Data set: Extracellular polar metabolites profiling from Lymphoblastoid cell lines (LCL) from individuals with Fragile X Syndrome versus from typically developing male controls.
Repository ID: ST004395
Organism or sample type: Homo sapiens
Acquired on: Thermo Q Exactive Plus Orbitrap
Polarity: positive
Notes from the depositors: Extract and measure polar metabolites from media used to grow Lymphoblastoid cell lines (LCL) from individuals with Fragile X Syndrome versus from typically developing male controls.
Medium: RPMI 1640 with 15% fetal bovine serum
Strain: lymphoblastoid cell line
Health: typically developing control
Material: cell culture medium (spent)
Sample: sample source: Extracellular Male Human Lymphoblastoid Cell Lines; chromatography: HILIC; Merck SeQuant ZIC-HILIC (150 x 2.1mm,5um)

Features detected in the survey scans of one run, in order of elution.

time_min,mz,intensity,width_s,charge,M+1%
7.57,340.047,3.9e5,13,-,-
7.57,446.053,3.6e5,13,-,-
7.57,499.056,3.2e5,13,-,-
7.57,444.056,3.1e5,14,-,-
7.57,448.050,2.7e5,13,-,-
7.57,497.059,2.5e5,13,-,-
7.57,501.053,2.4e5,13,-,-
7.57,336.053,2.2e5,13,-,-
7.57,177.043,2.0e5,13,-,-
7.57,129.055,2.0e5,17,-,-
7.57,442.059,1.4e5,12,-,-
7.57,393.050,1.4e5,13,-,-
7.57,287.043,1.3e5,13,-,-
7.57,111.044,1.2e5,20,-,-
7.57,391.053,1.2e5,14,-,-
7.57,87.044,9.3e4,30,-,-
7.57,495.062,8.5e4,14,-,-
7.57,373.150,8.1e4,10,-,-
7.57,181.037,7.2e4,10,-,-
7.57,289.041,4.9e4,9,-,-
7.57,685.201,4.0e4,14,-,-
7.57,150.091,3.9e4,45,-,-
7.57,607.059,3.6e4,10,-,-
7.59,338.050,4.3e5,13,-,-
7.59,179.040,2.2e5,13,-,-
7.59,717.060,2.1e5,13,-,-
7.59,262.128,2.1e5,12,-,-
7.59,283.049,1.2e5,12,-,-
7.59,719.057,8.0e4,13,-,-
7.59,190.082,4.5e4,10,-,-
7.59,113.046,3.8e4,7,-,-
7.59,344.041,3.5e4,7,-,-
7.61,264.107,1.2e5,14,-,-
7.61,212.084,1.1e5,24,-,-
7.61,287.059,1.1e5,13,-,-
7.61,147.065,9.6e4,17,-,-
7.61,417.212,5.6e4,13,-,-
7.61,192.087,4.5e4,17,-,-
7.61,96.922,3.5e4,9,-,-
7.64,418.208,1.9e5,13,1,16
7.64,83.050,1.0e5,16,-,-
7.64,161.096,4.5e4,24,-,-
7.64,86.084,4.3e4,27,-,-
7.66,264.053,1.9e5,23,-,-
7.66,80.948,1.8e5,40,-,-
7.66,332.117,1.4e5,17,-,-
7.66,178.107,5.8e4,52,-,-
7.66,182.033,5.6e4,26,-,-
7.66,216.086,5.3e4,9,-,-
7.66,159.076,4.5e4,10,-,-
7.66,269.211,4.0e4,23,-,-
7.66,204.123,3.4e4,10,-,-
7.66,156.065,2.9e4,6,-,-
7.69,283.140,2.3e5,10,-,-
7.69,337.160,2.3e5,9,-,-
7.69,234.097,1.6e5,19,-,-
7.69,415.196,1.3e5,6,-,-
7.69,82.945,8.5e4,22,-,-
7.69,282.064,8.3e4,16,-,-
7.69,241.032,6.3e4,12,-,-
7.69,127.100,6.0e4,32,-,-
7.69,188.092,5.0e4,27,-,-
7.69,188.103,4.7e4,14,-,-
7.71,265.103,1.3e5,7,-,-
7.71,142.074,1.1e5,12,-,-
7.71,244.118,9.6e4,7,-,-
7.71,248.113,9.5e4,13,-,-
7.71,355.170,9.2e4,10,-,-
7.71,133.061,8.7e4,7,-,-
7.71,262.073,5.0e4,20,-,-
7.71,240.142,4.8e4,26,-,-
7.71,104.024,4.5e4,24,-,-
7.71,255.133,4.1e4,12,-,-
7.71,150.055,3.2e4,12,-,-
7.73,414.177,4.5e5,7,1,17
7.73,284.196,2.2e5,10,-,-
7.73,267.173,1.4e5,19,-,-
7.73,413.181,1.2e5,6,-,-
7.73,197.128,9.4e4,52,-,-
7.73,428.275,8.2e4,13,-,-
7.73,83.086,4.4e4,27,-,-
7.76,354.076,1.2e5,13,-,-
7.76,309.041,9.0e4,10,-,-
7.76,314.084,8.7e4,11,-,-
7.76,314.145,6.7e4,10,-,-
7.76,104.037,3.8e4,22,-,-
7.78,233.063,3.6e5,10,-,-
7.78,303.118,1.4e5,13,-,-
7.78,304.100,1.3e5,11,-,-
7.78,392.120,1.3e5,9,-,-
7.78,172.072,1.1e5,4,-,-
7.78,241.118,1.0e5,10,-,-
7.78,201.087,7.7e4,11,-,-
7.78,288.118,6.7e4,10,-,-
7.78,519.370,3.7e4,14,-,-
7.81,158.986,3.7e5,33,-,-
7.81,292.102,3.2e5,16,1,16
7.81,241.129,2.9e5,14,-,-
7.81,405.189,2.5e5,16,1,22
7.81,286.139,2.1e5,20,-,-
7.81,199.015,1.5e5,28,-,-
7.81,286.089,1.4e5,9,-,-
7.81,211.962,1.3e5,11,-,-
7.81,227.100,1.1e5,7,-,-
7.81,346.124,7.4e4,11,-,-
7.81,117.960,6.8e4,11,-,-
7.81,190.144,6.7e4,7,-,-
7.81,159.157,6.4e4,52,-,-
7.81,89.060,5.4e4,56,-,-
7.81,113.112,5.1e4,14,-,-
7.83,190.107,3.8e5,21,-,-
7.83,351.158,3.4e5,10,-,-
7.83,191.102,1.8e5,10,-,-
7.83,495.075,1.7e5,14,-,-
7.83,261.120,1.5e5,13,-,-
7.83,415.210,1.1e5,14,-,-
7.83,406.131,1.1e5,11,-,-
7.83,204.098,8.7e4,11,-,-
7.83,252.988,8.6e4,14,-,-
7.83,251.054,6.6e4,11,-,-
7.83,254.984,5.9e4,9,-,-
7.85,180.086,3.5e5,31,-,-
7.85,306.030,1.5e5,16,-,-
7.85,383.115,1.3e5,19,-,-
7.85,181.014,1.2e5,19,-,-
7.85,206.991,1.2e5,7,-,-
7.85,488.177,1.1e5,7,-,-
7.85,371.155,1.0e5,9,-,-
7.85,307.099,9.8e4,13,-,-
7.85,408.078,9.0e4,17,-,-
7.85,494.078,8.5e4,13,-,-
7.85,158.030,8.4e4,10,-,-
7.85,161.092,7.5e4,6,-,-
7.88,158.081,4.6e5,34,-,-
7.88,133.073,2.9e5,6,-,-
7.88,115.964,1.9e5,36,-,-
7.88,204.066,1.8e5,11,-,-
7.88,98.060,1.7e5,13,-,-
7.88,156.042,1.6e5,17,-,-
7.88,950.595,1.1e5,11,3,181
7.88,382.151,1.1e5,9,-,-
7.88,758.218,9.3e4,19,-,-
7.88,121.063,8.5e4,6,-,-
7.88,253.012,7.9e4,7,-,-
7.88,172.169,6.3e4,59,-,-
7.88,164.029,6.1e4,10,-,-
7.88,172.976,4.8e4,9,-,-
7.90,244.079,3.3e5,14,-,-
7.90,140.068,3.3e5,20,-,-
7.90,179.037,3.3e5,11,-,-
7.90,188.066,3.0e5,14,-,-
7.90,216.066,2.5e5,21,-,-
7.90,141.983,2.4e5,20,-,-
7.90,216.007,2.2e5,13,-,-
7.90,469.078,2.1e5,17,-,-
7.90,251.017,2.1e5,10,-,-
7.90,281.029,1.8e5,17,-,-
7.90,950.820,1.5e5,19,3,113
7.90,190.051,1.5e5,20,-,-
7.90,579.150,1.4e5,20,-,-
7.90,406.079,1.3e5,14,-,-
7.90,316.100,1.1e5,11,-,-
7.90,202.107,1.0e5,13,-,-
7.90,218.046,1.0e5,10,-,-
7.90,172.985,9.3e4,10,-,-
7.90,216.981,9.3e4,50,-,-
7.90,198.017,6.9e4,13,-,-
7.92,221.063,2.4e5,13,-,-
7.92,950.708,1.9e5,19,-,-
7.92,759.215,1.3e5,13,1,42
7.92,89.108,1.1e5,36,-,-
7.92,413.083,1.0e5,19,-,-
7.92,143.019,6.5e4,13,-,-
7.92,468.082,5.3e4,7,-,-
7.95,386.146,2.8e5,31,-,-
7.95,602.189,2.3e5,16,-,-
7.95,298.061,2.2e5,17,-,-
7.95,263.017,1.7e5,10,-,-
7.95,175.119,1.4e5,11,-,-
7.95,259.140,1.1e5,13,-,-
7.95,251.123,8.3e4,10,-,-
7.97,319.038,4.1e5,16,-,-
7.97,273.108,3.5e5,14,-,-
7.97,96.056,1.6e5,16,-,-
7.97,335.094,1.1e5,16,-,-
7.97,385.149,9.4e4,17,-,-
8.00,320.114,1.2e5,16,-,-
8.00,951.263,1.2e5,23,-,-
8.00,252.144,1.1e5,13,-,-
8.02,164.067,1.8e5,34,-,-
8.04,164.092,4.5e5,13,-,-
8.04,299.053,2.4e5,16,-,-
8.04,186.222,1.8e5,24,-,-
8.04,142.134,1.8e5,30,-,-
8.04,270.038,1.6e5,11,-,-
8.04,353.184,1.2e5,11,-,-
8.04,259.106,1.1e5,13,-,-
8.04,186.076,1.1e5,29,-,-
8.07,468.140,3.2e5,16,-,-
8.07,165.051,3.1e5,28,-,-
8.07,343.054,2.7e5,9,-,-
8.07,85.029,2.5e5,9,-,-
8.07,500.177,2.0e5,14,-,-
8.07,72.056,1.8e5,11,-,-
8.07,174.076,1.3e5,16,-,-
8.09,221.018,3.8e5,8,-,-
8.09,253.022,3.0e5,20,-,-
8.09,96.045,2.2e5,38,-,-
8.09,87.079,2.0e5,10,-,-
8.09,97.029,1.9e5,17,-,-
8.09,163.060,1.2e5,24,-,-
8.11,144.065,3.4e5,38,-,-
8.11,115.050,3.1e5,8,-,-
8.11,211.028,2.6e5,21,-,-
8.11,184.073,2.1e5,8,-,-
8.11,142.123,1.7e5,86,-,-
8.11,146.980,1.4e5,23,-,-
8.11,389.166,1.3e5,18,-,-
8.11,124.040,1.2e5,16,-,-
8.11,367.065,1.0e5,6,-,-
8.11,91.055,7.4e4,8,-,-
8.14,157.988,4.0e5,33,-,-
8.14,343.164,3.1e5,18,-,-
8.14,229.129,2.5e5,14,-,-
8.14,255.018,1.5e5,10,-,-
8.16,291.118,4.5e5,33,-,-
8.16,230.095,4.0e5,13,-,-
8.16,380.046,3.2e5,13,-,-
8.16,170.032,3.0e5,17,-,-
8.16,131.086,1.6e5,21,-,-
8.18,302.134,4.1e5,17,-,-
8.18,347.084,2.8e5,8,-,-
8.18,145.050,2.5e5,21,-,-
8.18,189.087,2.0e5,14,-,-
8.18,170.096,1.2e5,20,-,-
8.21,105.111,2.1e5,17,-,-
8.23,147.086,4.4e5,16,-,-
8.23,129.055,2.4e5,21,-,-
8.23,147.049,1.8e5,14,-,-
8.23,186.087,1.7e5,16,-,-
8.23,200.184,1.3e5,31,-,-
8.26,111.055,4.4e5,103,-,-
8.26,81.045,3.8e5,252,-,-
8.26,350.062,2.5e5,14,-,-
8.28,358.065,4.3e5,18,-,-
8.28,184.108,2.7e5,16,-,-
8.28,211.107,2.2e5,27,-,-
8.28,85.047,1.9e5,8,-,-
8.28,539.097,1.8e5,13,-,-
8.28,111.069,1.7e5,11,-,-
8.28,153.066,1.6e5,31,-,-
8.28,318.129,1.5e5,18,-,-
8.30,351.060,3.5e5,14,-,-
8.30,111.044,3.4e5,13,-,-
8.30,85.052,3.0e5,13,-,-
8.30,495.133,2.4e5,11,-,-
8.30,140.070,2.3e5,16,-,-
8.30,246.018,2.2e5,16,-,-
8.30,360.060,2.2e5,14,-,-
8.30,170.055,1.6e5,20,-,-
8.30,193.058,1.4e5,26,-,-
8.30,279.093,1.4e5,20,-,-
8.33,103.087,4.4e5,18,-,-
8.33,315.114,4.2e5,20,-,-
8.33,293.145,3.9e5,14,-,-
8.33,200.033,3.8e5,16,-,-
8.33,84.050,3.6e5,11,-,-
8.33,169.986,2.8e5,16,-,-
8.33,83.050,2.8e5,14,-,-
8.33,84.039,2.5e5,13,-,-
8.33,84.052,2.2e5,7,-,-
8.33,225.123,2.2e5,14,-,-
8.33,337.044,1.9e5,13,-,-
8.33,372.044,1.9e5,11,-,-
8.33,118.065,1.6e5,29,-,-
8.33,202.028,1.6e5,10,-,-
8.33,97.056,1.2e5,25,-,-
8.35,95.013,3.4e5,11,-,-
8.35,373.042,3.2e5,13,-,-
8.35,82.066,3.0e5,20,-,-
8.35,152.051,1.9e5,13,-,-
8.35,136.075,1.9e5,11,-,-
8.35,210.072,1.9e5,13,-,-
8.35,244.097,1.8e5,18,-,-
8.35,358.164,1.3e5,10,-,-
8.35,126.128,1.1e5,13,-,-
8.35,101.060,1.1e5,10,-,-
8.37,335.049,4.4e5,16,-,-
8.37,107.061,3.3e5,20,-,-
8.37,182.081,2.6e5,17,-,-
8.37,74.024,2.3e5,11,-,-
8.37,85.051,1.8e5,14,-,-
8.37,365.202,1.8e5,11,-,-
8.37,157.097,1.7e5,14,-,-
8.37,445.164,1.4e5,14,-,-
8.40,143.154,2.6e5,34,-,-
8.40,315.127,1.7e5,20,-,-
8.40,239.149,1.4e5,9,-,-
8.40,382.042,1.4e5,9,-,-
8.42,127.087,1.7e5,16,-,-
8.44,357.031,3.2e5,11,-,-
8.44,186.017,2.8e5,17,-,-
8.44,160.108,2.0e5,11,-,-
8.44,230.007,1.9e5,9,-,-
8.44,337.096,1.9e5,21,-,-
8.44,188.012,1.6e5,13,-,-
8.44,140.071,1.6e5,11,-,-
8.44,182.165,1.4e5,115,-,-
8.44,134.058,1.0e5,9,-,-
8.44,120.045,8.4e4,10,-,-
8.44,156.149,8.0e4,32,-,-
8.47,295.113,3.0e5,13,-,-
8.47,212.100,2.5e5,16,-,-
8.47,99.056,2.4e5,86,-,-
8.47,321.033,2.1e5,10,-,-
8.47,912.595,1.8e5,11,-,-
8.47,359.026,1.6e5,9,-,-
8.47,236.073,1.1e5,21,-,-
8.47,117.066,1.1e5,13,-,-
8.47,89.071,1.1e5,68,-,-
8.47,181.097,1.0e5,19,-,-
8.47,344.049,9.8e4,14,-,-
8.47,913.063,8.8e4,10,-,-
8.49,255.097,2.0e5,34,-,-
8.49,175.119,1.5e5,53,-,-
8.49,156.069,1.5e5,21,-,-
8.49,323.081,1.5e5,7,-,-
8.49,343.015,1.4e5,6,-,-
8.49,239.102,1.1e5,19,-,-
8.49,100.040,9.9e4,33,-,-
8.49,241.154,8.9e4,34,-,-
8.49,576.192,7.2e4,13,-,-
8.52,345.075,1.9e5,7,-,-
8.52,366.031,1.4e5,6,-,-
8.52,165.102,9.7e4,39,-,-
8.52,301.099,8.7e4,13,-,-
8.52,348.089,7.9e4,9,-,-
8.52,195.113,7.9e4,36,-,-
8.52,182.092,5.9e4,7,-,-
8.54,186.087,1.5e5,17,-,-
8.54,198.007,1.0e5,62,-,-
8.56,128.954,8.2e4,9,-,-
8.59,116.126,2.3e5,106,-,-
8.59,150.014,1.3e5,7,-,-
8.59,74.095,1.0e5,29,-,-
8.59,271.077,8.8e4,7,-,-
8.59,254.020,7.0e4,42,-,-
8.61,265.069,2.8e5,13,-,-
8.61,255.018,6.0e4,6,-,-
8.61,124.076,5.6e4,9,-,-
8.61,288.074,5.1e4,9,-,-
8.64,138.066,1.2e5,24,-,-
8.64,138.102,1.1e5,37,-,-
8.64,133.105,9.3e4,36,-,-
8.64,110.067,8.7e4,11,-,-
8.64,214.006,8.3e4,16,-,-
8.64,214.099,7.8e4,13,-,-
8.66,198.088,3.1e5,6,-,-
8.66,438.201,2.2e5,14,-,-
8.66,209.103,2.0e5,11,-,-
8.66,125.107,1.3e5,184,-,-
8.66,89.108,1.3e5,59,-,-
8.66,264.059,1.2e5,11,-,-
8.66,384.114,8.6e4,7,-,-
8.66,381.079,8.5e4,23,-,-
8.66,158.117,8.5e4,88,-,-
8.66,185.165,7.9e4,27,-,-
8.66,169.133,6.5e4,9,-,-
8.66,170.088,5.3e4,16,-,-
8.68,157.074,4.2e5,22,-,-
8.68,148.054,3.8e5,9,-,-
8.68,161.128,2.9e5,14,-,-
8.68,131.118,2.2e5,159,-,-
8.68,228.111,2.2e5,13,-,-
8.68,148.066,2.1e5,14,-,-
8.68,140.986,2.1e5,32,-,-
8.68,181.108,2.0e5,11,-,-
8.68,111.069,1.5e5,20,-,-
8.68,394.997,1.3e5,14,-,-
8.68,118.123,1.3e5,81,-,-
8.68,309.022,1.0e5,13,-,-
8.68,105.045,1.0e5,74,-,-
8.68,361.045,9.9e4,14,-,-
8.68,684.201,7.6e4,76,-,-
8.68,164.082,7.5e4,9,-,-
8.68,169.097,7.0e4,14,-,-
8.68,119.090,7.0e4,68,-,-
8.68,152.082,7.0e4,26,-,-
8.71,351.033,3.8e5,13,-,-
8.71,373.015,3.7e5,13,-,-
8.71,170.042,3.5e5,13,-,-
8.71,339.064,3.0e5,14,-,-
8.71,868.868,2.4e5,17,-,-
8.71,157.061,1.6e5,14,-,-
8.71,87.044,1.6e5,14,-,-
8.71,148.097,1.5e5,22,-,-
8.71,214.012,1.4e5,16,-,-
8.71,912.661,1.4e5,14,-,-
8.71,353.028,1.4e5,13,-,-
8.71,375.010,1.3e5,11,-,-
